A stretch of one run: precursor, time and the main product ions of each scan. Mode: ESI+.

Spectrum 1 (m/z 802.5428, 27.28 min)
strong (>30%): 802.5417
medium (5-30%): 309.2795
weak (<5%): 800.5631 800.0661 310.2827 83.0858 69.0698

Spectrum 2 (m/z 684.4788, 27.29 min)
strong (>30%): 684.4788
medium (5-30%): 650.4622 649.9595 649.4573
weak (<5%): 682.4991 650.9632 338.3152 337.3104 310.2822 309.2793

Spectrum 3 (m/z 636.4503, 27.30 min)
strong (>30%): 636.4496
weak (<5%): 634.4567 311.2936 283.2638 226.9518 90.9766

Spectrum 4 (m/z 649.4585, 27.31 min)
strong (>30%): 649.4581
weak (<5%): 312.2990 311.2953 310.2838 309.2797

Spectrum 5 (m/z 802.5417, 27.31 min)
strong (>30%): 802.5419
medium (5-30%): 309.2796
weak (<5%): 800.5651 800.0646 310.2827 271.1519 95.0855 83.0853 81.0696

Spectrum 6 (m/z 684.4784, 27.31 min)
strong (>30%): 684.4787
medium (5-30%): 649.9586 649.4579
weak (<5%): 650.9635 650.4605 337.3112 310.2821 309.2789

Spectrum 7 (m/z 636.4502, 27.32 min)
strong (>30%): 636.4498
weak (<5%): 634.4540 311.2946 283.2627 226.9515 90.9767

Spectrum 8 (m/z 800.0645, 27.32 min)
strong (>30%): 309.2796
medium (5-30%): 800.0649 310.2828
weak (<5%): 437.2353 393.2091 353.3069 349.1840 342.2406 311.2866 97.1015 95.0854 83.0855 69.0697 67.0541

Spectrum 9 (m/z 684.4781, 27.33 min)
strong (>30%): 684.4780
medium (5-30%): 649.9592 649.4570
weak (<5%): 650.9628 650.4604 337.3117 310.2824 309.2800

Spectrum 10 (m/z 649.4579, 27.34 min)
strong (>30%): 649.4581
weak (<5%): 311.2950 309.2793

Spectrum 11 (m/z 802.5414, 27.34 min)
strong (>30%): 802.5419
weak (<5%): 800.5654 665.4592 664.4554 309.2801 226.9518 158.9647 90.9767

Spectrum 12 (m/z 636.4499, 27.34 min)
strong (>30%): 636.4494 226.9518
medium (5-30%): 430.9142 362.9269 294.9393 158.9643 90.9768
weak (<5%): 634.4076 227.9552

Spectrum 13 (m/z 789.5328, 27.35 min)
strong (>30%): 789.5341
medium (5-30%): 362.9267 226.9513 158.9640 90.9768
weak (<5%): 724.5204 684.9799 447.9016 430.9134 379.9155 243.9413 107.9671

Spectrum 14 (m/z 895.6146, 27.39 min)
strong (>30%): 895.6145
medium (5-30%): 893.6003 458.3352 445.3231 444.3194 373.2823
weak (<5%): 638.3994 637.3961 487.3611 374.2852 347.2678 288.9200 226.9515 180.1113 163.0838 158.9635 137.0682 90.9768

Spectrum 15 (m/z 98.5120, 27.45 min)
strong (>30%): 87.0040 82.9964 81.9373 77.9985 72.9370
medium (5-30%): 97.0099 96.9998 96.0094 89.0022 88.0039 86.0063 83.9966 78.9991 68.9933 57.9347 55.9344
weak (<5%): 79.9963

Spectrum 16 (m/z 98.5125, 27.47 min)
strong (>30%): 87.0039 81.9375 77.9986 72.9371
medium (5-30%): 97.0098 96.0096 89.0020 88.0037 86.0061 82.9964 78.9996 68.9933 57.9346 55.9343
weak (<5%): 97.0008

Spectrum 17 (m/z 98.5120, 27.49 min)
strong (>30%): 87.0038 82.9964 77.9986
medium (5-30%): 97.0099 96.9992 96.0093 88.0043 86.0060 81.9369 78.9988 72.9368 68.9932 55.9342
weak (<5%): 90.9474 89.0020 77.0007 57.9345

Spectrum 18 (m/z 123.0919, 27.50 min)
strong (>30%): 123.0918
medium (5-30%): 109.9436 99.9480 81.9374 72.9370
weak (<5%): 113.9637 83.0600 82.0649 55.9343

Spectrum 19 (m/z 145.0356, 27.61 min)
strong (>30%): 104.0091 62.9819
medium (5-30%): 133.9597 131.9610 122.0196 121.9662 106.0045 90.9883 84.9600 80.9924 64.9772 64.9274 62.9285 60.9863

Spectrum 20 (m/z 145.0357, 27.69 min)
strong (>30%): 104.0089 62.9820
medium (5-30%): 131.9621 124.0154 122.0196 106.0044 90.9887 84.9597 80.9924 64.9780 62.9287 60.9860

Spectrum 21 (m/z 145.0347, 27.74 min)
strong (>30%): 104.0090 62.9820
medium (5-30%): 131.9619 122.0202 106.0045 90.9883 80.9923 60.9863

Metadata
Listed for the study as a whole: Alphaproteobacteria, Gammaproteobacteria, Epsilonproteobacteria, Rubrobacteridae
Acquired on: maXis
Study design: Sixty difficult-to-grow marine and terrestrial bacterial strains from four phyla were cultivated and their intracellular metabolomes profiled by LC-MS/MS. The aim was to compare metabolic potential across strains and phyla and pre-select promising producers of novel natural products. The design has one extract per strain and no treatment groups.
Material: bacterial cells
Method: C18 reversed phase, positive ESI, maXis QToF
Extract: acetone extract of biomass
Study: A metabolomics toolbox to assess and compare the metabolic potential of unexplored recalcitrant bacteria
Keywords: recalcitrant bacteria, marine bacteria, soil bacteria, novel bacteria species
MassIVE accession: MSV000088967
